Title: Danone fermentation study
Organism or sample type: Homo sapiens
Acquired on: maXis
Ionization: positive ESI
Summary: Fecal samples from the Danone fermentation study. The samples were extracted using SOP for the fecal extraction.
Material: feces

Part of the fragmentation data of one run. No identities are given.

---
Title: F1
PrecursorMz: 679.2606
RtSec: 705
m_z: [105.0297,143.0486,154.9511,337.1064,337.1486,365.0692,365.1371,366.1393,366.3583,367.1421,455.9171,500.1570,502.9397,506.8199,510.0076,517.9373,523.7979,544.0345,594.4155,596.8091,611.8672,613.3007]
y: [48,39,39,277,43,43,1000,211,41,60,41,44,56,60,43,48,48,43,43,48,48,48]

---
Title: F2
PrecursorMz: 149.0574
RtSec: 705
m_z: [77.0403,84.9580,88.0751,96.8575,105.0331,106.9890,116.9633,124.9736,126.9728,126.9980,135.1044,136.0531,141.9592,149.0603]
y: [9,17,13,12,133,15,10,12,11,8,36,16,11,1000]

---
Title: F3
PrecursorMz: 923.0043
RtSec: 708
m_z: [229.9234,247.9317,248.9168,250.9114,319.9364,321.9305,339.9372,341.9370,431.9514,433.9545,453.9485,454.9411,563.9669,565.9586,655.9739,675.9822,677.9767,678.9714,789.9890,790.9933,808.0063,923.0146]
y: [60,228,56,90,114,172,56,44,57,41,93,60,74,224,50,50,402,73,551,95,42,1000]

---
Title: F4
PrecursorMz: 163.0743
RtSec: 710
m_z: [105.0339,113.9646,115.9707,118.9948,134.0969,139.9853,144.0122,145.9275,163.0735]
y: [535,83,116,50,64,89,100,55,1000]

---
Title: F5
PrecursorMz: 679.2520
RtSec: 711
m_z: [105.0335,208.9573,285.0144,316.8146,337.1022,338.1117,349.7932,350.8638,365.1373,366.1378,367.1432,376.3054,384.8715,396.9805,419.1729,452.7249,507.7418,530.3345,542.8063,598.7698,638.0336,638.7103]
y: [48,58,46,53,518,303,75,41,1000,281,46,68,73,51,63,63,46,51,48,46,90,46]

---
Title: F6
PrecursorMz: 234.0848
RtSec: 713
m_z: [116.9631,118.9447,135.0199,149.0086,154.9651,170.9139,170.9779,188.9263,193.9304,194.9445,198.9454,199.0634,207.0482,209.9539,211.9400,229.9458]
y: [292,219,208,229,302,219,177,1000,396,240,333,208,187,177,948,292]

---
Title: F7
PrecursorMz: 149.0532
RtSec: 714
m_z: [77.0387,105.0339,120.0766,126.9719,135.1034]
y: [60,1000,51,81,225]

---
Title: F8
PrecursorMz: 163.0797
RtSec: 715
m_z: [105.0325,135.9832,139.9828,147.0794]
y: [1000,184,544,237]

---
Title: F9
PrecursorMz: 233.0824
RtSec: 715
m_z: [84.9611,105.0349,188.9220,196.9892,200.0556,207.0325,207.8978,209.0659,215.0201,224.0948]
y: [216,931,302,371,328,276,371,1000,362,155]

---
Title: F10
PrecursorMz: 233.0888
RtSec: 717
m_z: [163.0756,186.9323,211.9390,215.0243,221.9597,224.9244]
y: [1000,932,438,576,521,301]

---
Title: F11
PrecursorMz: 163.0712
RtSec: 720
m_z: [105.0325,106.9322,117.9809,118.9300,126.9632,139.9774,144.9907,163.0748]
y: [451,101,69,87,80,87,56,1000]

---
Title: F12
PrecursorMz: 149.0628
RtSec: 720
m_z: [89.0572,95.0501,105.0338,106.0361,107.0407,127.0390,131.9338,135.1076,137.0334,138.0224,149.0594]
y: [11,11,124,10,10,12,15,11,12,12,1000]

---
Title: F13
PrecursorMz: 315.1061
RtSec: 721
m_z: [105.0333,149.0588,150.0621]
y: [140,1000,103]

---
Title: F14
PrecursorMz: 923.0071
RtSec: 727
m_z: [245.9387,246.9260,247.9316,248.9166,250.9136,319.9292,321.9271,341.9391,431.9441,433.9437,453.9450,543.9583,545.9539,565.9639,566.9499,657.9696,675.9818,677.9754,678.9788,789.9918,790.9938,923.0099]
y: [88,40,130,55,82,65,140,40,47,116,79,50,59,205,47,62,38,347,72,554,106,1000]

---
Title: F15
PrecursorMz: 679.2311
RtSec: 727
m_z: [105.0332,164.0821,179.0029,252.9525,261.1070,291.2051,337.1072,355.1006,365.1348,366.1367,367.1442,400.8241,406.7426,438.9008,443.7912,480.0799,490.7893,505.0267,531.0137,540.7976,566.8920,568.8129]
y: [71,49,53,51,83,59,581,49,1000,181,53,59,67,49,92,51,49,63,49,51,51,59]

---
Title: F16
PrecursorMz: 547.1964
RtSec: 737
m_z: [105.9440,115.9582,133.0237,133.9685,149.0582,151.9795,227.0012,233.0819,271.0248,279.0031,337.0536,337.1059,338.1049,339.9425,368.9142,391.2361,400.0713,447.7843,482.3629,526.9990,527.4875,536.9861]
y: [64,95,110,92,58,77,77,98,58,77,71,1000,107,61,58,68,132,71,101,156,64,129]

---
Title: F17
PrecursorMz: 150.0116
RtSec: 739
m_z: [104.0093,105.0326,106.0346,122.0282,131.9982,133.0897,135.1057,136.9687,150.0130]
y: [45,1000,136,60,105,48,236,88,126]

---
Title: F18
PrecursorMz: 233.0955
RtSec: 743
m_z: [106.0361,118.9649,133.1048,162.9586,163.0761,172.9467,179.0019,180.9149,182.9585,188.9281,192.9785,211.9432,215.0186,218.0638,220.0296]
y: [400,308,277,600,723,431,400,354,492,261,339,784,523,1000,492]

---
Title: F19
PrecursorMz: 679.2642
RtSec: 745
m_z: [78.9405,105.0336,150.0687,326.9766,337.1073,338.1059,365.1369,366.0948,366.1373,367.1407,389.0790,394.9902,400.3886,473.9331,574.7557,588.9211,597.9468]
y: [76,72,141,55,574,337,1000,62,306,93,69,82,76,82,76,93,86]

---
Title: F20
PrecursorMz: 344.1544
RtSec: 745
m_z: [105.0310,136.9275,150.8795,163.0748,164.0799,188.9764,203.0553,227.9828,233.0526,234.0617,258.0191,262.9709,264.8609,277.1264,277.8522,283.0256,284.0309,285.0386,309.1937,315.8673,324.8552,332.7602]
y: [147,59,34,1000,133,37,34,39,36,30,48,59,34,60,36,37,34,36,48,30,36,34]

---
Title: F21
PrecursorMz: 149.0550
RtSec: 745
m_z: [77.0373,95.0504,105.0344,113.9620,132.0004,134.0986,135.1028]
y: [128,169,1000,55,65,69,100]

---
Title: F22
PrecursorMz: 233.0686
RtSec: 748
m_z: [77.0375,97.0649,105.0339,106.0361,115.9999,124.0043,158.9299,208.9749,209.0660,210.8984,211.9424,215.0204,218.0634]
y: [321,179,1000,276,269,164,164,134,537,172,149,507,239]

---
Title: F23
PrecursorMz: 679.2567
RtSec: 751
m_z: [152.8521,163.0771,179.0023,186.9090,255.0781,285.2034,325.8870,337.0376,337.1035,338.1088,339.1127,365.1371,366.1365,384.7388,432.8845,463.2960,540.8656,550.0512,580.7619,584.6081,621.2827,629.8248]
y: [45,32,71,33,38,35,35,35,363,122,44,1000,189,49,48,42,42,41,44,45,39,39]

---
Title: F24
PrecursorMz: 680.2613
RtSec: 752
m_z: [245.9420,302.0012,313.7850,337.0633,337.1057,338.0841,338.1193,353.0051,357.1217,365.1353,366.1126,366.1432,439.0057,468.9238,474.9323,500.8234,519.8214,583.7352,585.9451,635.4543,638.7221,677.8575]
y: [51,47,53,47,552,39,41,33,53,1000,79,281,38,33,33,38,45,33,53,35,36,39]

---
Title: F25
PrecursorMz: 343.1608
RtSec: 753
m_z: [78.0390,105.0347,115.9662,135.1205,163.0762,164.0792,177.0312,198.9647,200.9801,226.8929,241.0320,287.8938,315.0761,318.0252,319.3567,341.1051]
y: [36,239,51,51,1000,258,53,41,53,51,39,45,34,61,36,34]

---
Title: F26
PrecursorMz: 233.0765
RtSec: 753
m_z: [105.0307,163.0246,178.9868,184.0011,209.0656,213.9518,215.0199,233.0778]
y: [46,32,43,36,48,31,150,1000]

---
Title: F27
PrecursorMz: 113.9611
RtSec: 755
m_z: [90.9481,90.9761,91.9521,113.9632]
y: [317,57,64,1000]

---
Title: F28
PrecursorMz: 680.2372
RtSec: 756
m_z: [164.9941,265.9890,337.1034,338.1079,355.8330,365.0894,365.1359,366.1393,367.1503,368.7732,388.3497,399.8625,435.0699,448.7855,461.4663,472.1940,474.0451,474.8430,553.0153,557.5225,592.9258,597.9451]
y: [45,43,394,94,51,62,1000,212,76,43,43,60,45,43,64,60,45,45,57,76,45,45]

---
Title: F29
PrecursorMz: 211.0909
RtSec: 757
m_z: [81.0687,88.9677,95.0486,100.9721,105.0326,130.0866,137.1024,149.0594,151.9415,158.9714,181.0335,186.1204,186.9683,191.1703,195.1065]
y: [53,71,74,59,209,71,74,1000,71,65,56,94,56,82,71]

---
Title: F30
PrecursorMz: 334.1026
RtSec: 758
m_z: [105.0342,149.0587,150.0626,151.0975,157.0952,162.0089,216.0136,278.1399,286.8835,288.1092,291.8993,304.0625,308.9806,313.0938,313.3809,315.1210,320.9010]
y: [26,1000,250,20,49,22,37,24,25,20,28,22,39,25,29,20,25]

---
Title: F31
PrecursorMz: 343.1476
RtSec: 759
m_z: [95.0304,95.0457,105.0337,142.9463,151.1763,162.8467,163.0746,164.0812,172.9425,181.0462,209.0640,245.0492,254.8495,265.9988,268.9455,310.9770,318.9345,322.0023,325.9737]
y: [20,32,244,29,34,25,1000,104,26,21,34,21,37,25,26,20,32,21,24]

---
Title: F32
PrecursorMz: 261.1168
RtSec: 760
m_z: [131.0903,140.9858,176.0395,186.9590,201.0102,216.9846,241.9053,254.8522]
y: [735,618,794,765,765,1000,471,735]

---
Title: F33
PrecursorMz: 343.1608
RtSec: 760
m_z: [104.0786,105.0340,136.9270,163.0431,163.0751,164.0773,187.0246,230.8663,267.9504,274.9137,279.9196,295.0799,297.0793,311.0475,319.9579]
y: [37,355,27,45,1000,207,30,26,26,31,37,26,64,40,23]

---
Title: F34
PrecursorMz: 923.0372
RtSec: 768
m_z: [175.9897,229.9229,247.9327,249.9248,250.9123,299.9289,321.9305,339.9406,433.9489,451.9496,453.9538,454.9347,543.9644,545.9583,563.9647,565.9619,657.9677,677.9782,789.9904,790.9852,792.0118,808.0083]
y: [49,82,185,47,84,51,136,83,79,69,99,78,56,164,135,289,57,463,1000,187,70,89]

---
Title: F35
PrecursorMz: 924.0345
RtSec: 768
m_z: [247.9312,321.9280,453.9493,565.9594,677.9730,789.9898,922.0093]
y: [43,25,23,41,56,120,1000]

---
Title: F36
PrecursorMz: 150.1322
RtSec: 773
m_z: [77.0386,88.0164,97.9879,104.0290,105.0321,106.0374,107.0663,132.0027,132.1310,135.1039,140.9494]
y: [99,109,109,129,1000,238,134,193,79,351,124]

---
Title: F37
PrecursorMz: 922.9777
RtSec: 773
m_z: [229.9188,247.9291,248.9194,250.9101,256.9636,319.9326,320.9165,321.9292,339.9448,433.9445,451.9538,453.9553,454.9296,543.9629,545.9537,565.9619,657.9825,675.9766,677.9785,678.9700,789.9892,790.9988]
y: [70,274,63,90,62,113,66,270,66,141,74,208,74,67,117,276,123,126,714,166,1000,104]

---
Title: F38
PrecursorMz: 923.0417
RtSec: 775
m_z: [238.9542,245.9389,247.9320,248.9188,299.9271,319.9295,321.9260,341.9336,342.9267,413.9435,431.9457,433.9465,451.9554,453.9489,454.9350,563.9659,565.9674,566.9472,677.9756,678.9727,789.9919,790.9833]
y: [76,95,309,96,73,89,304,74,89,101,88,110,136,196,87,96,240,82,715,109,1000,106]

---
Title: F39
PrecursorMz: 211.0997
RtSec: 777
m_z: [105.0333,106.0359,106.9231,133.0995,137.1235,143.9975,149.0582,150.0622,158.9261,162.0084,168.9313,186.9863,188.9261,199.0402,200.9591,204.9709,211.1004]
y: [231,37,43,61,35,50,1000,145,35,56,61,47,37,52,65,39,41]

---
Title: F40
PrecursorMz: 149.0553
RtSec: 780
m_z: [86.9200,88.9514,105.0330,105.0716,106.0368,106.8591,117.0555,130.0133,132.0032,133.0088,149.0592]
y: [14,19,126,15,8,22,11,15,11,12,1000]

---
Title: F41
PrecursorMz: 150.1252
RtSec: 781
m_z: [95.0436,105.0333,106.0364,135.1069,146.0330,150.1270]
y: [57,364,95,51,40,1000]

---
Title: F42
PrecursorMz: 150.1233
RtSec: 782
m_z: [99.1010,105.0348,106.0410,128.0259,131.9872,134.0919,135.1055]
y: [113,1000,188,197,122,89,573]

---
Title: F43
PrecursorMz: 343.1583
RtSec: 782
m_z: [105.0330,106.0347,163.0764,164.0789,182.9892,192.8825,201.0435,208.9193,228.9784,241.1371,246.9974,255.2838,256.8588,265.0272,282.0844,283.0198,284.0357,313.2062,319.0294,320.9066,320.9394,325.0056]
y: [230,26,1000,134,26,28,48,40,31,30,30,62,48,34,44,34,40,36,30,50,53,44]
